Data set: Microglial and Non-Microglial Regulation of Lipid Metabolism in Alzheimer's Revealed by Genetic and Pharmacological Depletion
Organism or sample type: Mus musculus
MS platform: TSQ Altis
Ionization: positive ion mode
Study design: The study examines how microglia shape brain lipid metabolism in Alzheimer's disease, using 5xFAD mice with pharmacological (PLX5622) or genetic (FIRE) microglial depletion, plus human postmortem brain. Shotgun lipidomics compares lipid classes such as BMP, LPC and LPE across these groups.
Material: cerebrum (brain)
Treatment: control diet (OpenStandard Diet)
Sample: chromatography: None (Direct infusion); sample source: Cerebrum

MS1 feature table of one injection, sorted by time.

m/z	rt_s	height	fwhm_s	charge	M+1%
793.6	4	5.2e4	3	-	-
536.8	4	1.3e5	8	-	-
607.7	4	7.0e4	10	-	-
745.7	4	5.8e4	7	-	-
515.6	5	1.1e5	7	-	-
687.3	5	7.8e4	6	-	-
522.6	6	8.6e4	7	-	-
845.9	7	4.6e4	10	-	-
744.7	7	4.6e4	9	-	-
586.3	7	3.1e5	10	-	-
497.9	7	9.7e4	9	-	-
611.6	8	2.0e5	12	-	-
750.7	8	3.7e4	4	-	-
752.8	9	5.2e4	3	-	-
759.7	10	7.3e4	4	-	-
486.6	10	1.0e5	9	-	-
661.0	10	7.3e4	7	-	-
704.9	10	7.2e4	8	-	-
608.4	10	6.0e4	8	-	-
714.8	10	4.6e4	5	-	-
530.6	11	8.0e4	7	-	-
689.6	11	5.3e4	6	-	-
747.7	12	3.9e4	5	-	-
749.9	12	2.5e4	5	-	-
590.0	13	1.1e5	8	-	-
510.6	13	8.5e4	6	-	-
643.5	13	6.9e4	6	-	-
778.4	13	4.5e4	6	-	-
801.0	13	4.1e4	3	-	-
798.9	13	3.4e4	7	-	-
654.7	13	1.4e5	8	-	-
520.5	14	1.9e5	11	-	-
613.1	15	1.6e6	4	-	-
